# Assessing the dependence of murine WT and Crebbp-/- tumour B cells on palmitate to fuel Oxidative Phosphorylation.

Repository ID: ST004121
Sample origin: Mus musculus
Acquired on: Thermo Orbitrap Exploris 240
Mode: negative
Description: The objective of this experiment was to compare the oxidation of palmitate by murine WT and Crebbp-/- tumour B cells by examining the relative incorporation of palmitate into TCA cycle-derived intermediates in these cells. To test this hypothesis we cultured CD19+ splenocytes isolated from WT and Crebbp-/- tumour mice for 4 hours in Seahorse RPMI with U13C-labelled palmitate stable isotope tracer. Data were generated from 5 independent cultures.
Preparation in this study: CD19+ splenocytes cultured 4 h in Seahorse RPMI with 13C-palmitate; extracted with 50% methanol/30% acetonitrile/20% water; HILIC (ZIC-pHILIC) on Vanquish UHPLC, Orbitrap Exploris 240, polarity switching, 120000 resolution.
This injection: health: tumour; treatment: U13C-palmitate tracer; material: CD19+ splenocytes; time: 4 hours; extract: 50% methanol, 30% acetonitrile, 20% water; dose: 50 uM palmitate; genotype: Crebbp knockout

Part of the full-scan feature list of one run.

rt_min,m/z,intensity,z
8.34,226.049,4.2e4,-
8.34,242.944,4.1e4,-
8.34,443.102,4.0e4,-
8.34,118.952,3.7e4,-
8.36,280.036,5.6e5,1
8.36,548.191,5.1e5,1
8.36,427.125,4.8e5,1
8.36,95.962,1.8e5,-
8.36,365.125,1.8e5,1
8.36,168.043,1.7e5,-
8.36,731.257,1.1e5,1
8.36,152.012,1.1e5,-
8.36,123.993,6.2e4,-
8.36,301.065,6.2e4,-
8.36,759.279,5.8e4,-
8.36,238.016,4.5e4,-
8.36,98.974,4.4e4,-
8.36,610.191,4.2e4,-
8.37,88.040,5.6e5,-
8.37,122.985,2.4e5,-
8.37,167.035,1.0e5,-
8.37,703.211,5.7e4,-
8.37,645.216,4.6e4,-
8.37,242.080,4.5e4,-
8.39,337.078,2.0e5,1
8.39,681.228,1.8e5,1
8.39,520.144,1.3e5,1
8.39,709.250,8.2e4,1
8.39,339.085,6.2e4,-
8.39,522.151,5.9e4,-
8.39,423.030,5.3e4,-
8.39,218.035,4.5e4,-
8.39,647.222,4.1e4,-
8.39,303.072,3.8e4,-
8.40,132.027,1.2e5,-
8.40,226.987,9.3e4,-
8.40,817.276,5.4e4,1
8.42,631.200,2.2e5,1
8.42,633.207,2.0e5,-
8.42,634.210,1.7e5,1
8.42,318.106,1.3e5,1
8.42,656.192,6.8e4,-
8.42,814.266,6.2e4,1
8.42,116.007,6.1e4,-
8.42,178.054,3.9e4,-
8.43,315.096,6.1e5,1
8.43,450.140,1.3e5,-
8.43,449.137,1.0e5,-
8.43,653.182,7.7e4,1
8.43,91.050,7.5e4,-
8.43,452.147,6.7e4,1
8.43,132.034,5.3e4,-
8.43,213.017,4.5e4,-
8.43,842.288,3.8e4,-
8.45,317.103,2.4e5,-
8.45,89.044,2.4e5,-
8.45,90.047,2.2e5,-
8.45,448.134,1.6e5,-
8.45,526.184,1.1e5,1
8.45,451.144,9.9e4,-
8.45,470.116,9.5e4,1
8.45,528.191,5.6e4,-
8.45,473.126,5.1e4,-
8.45,436.052,5.1e4,-
8.45,265.068,4.7e4,-
8.45,684.214,4.5e4,-
8.45,627.142,4.1e4,-
8.45,118.014,3.9e4,-
8.46,290.060,5.1e5,-
8.46,288.053,4.7e5,-
8.46,291.063,3.3e5,-
8.46,231.955,8.4e4,-
8.46,472.122,7.0e4,-
8.46,438.059,6.5e4,-
8.46,440.066,4.5e4,-
8.46,661.228,4.2e4,-
8.46,659.221,3.8e4,-
8.46,236.004,3.8e4,-
8.46,628.146,3.8e4,-
8.46,446.082,3.8e4,-
8.48,289.056,7.1e5,-
8.48,343.118,5.5e5,1
8.48,345.125,2.0e5,-
8.48,292.067,1.5e5,-
8.48,346.128,1.2e5,1
8.48,293.070,7.4e4,-
8.48,117.010,6.6e4,-
8.48,498.137,6.3e4,1
8.48,393.073,6.1e4,-
8.48,445.079,5.6e4,-
8.48,681.204,5.1e4,1
8.48,554.206,4.8e4,-
8.48,303.024,4.5e4,-
8.48,625.136,4.4e4,-
8.48,442.069,4.4e4,-
8.49,500.144,6.6e4,-
8.49,444.076,5.6e4,-
8.49,303.015,4.5e4,-
8.49,439.062,4.3e4,-
8.49,501.147,3.7e4,-
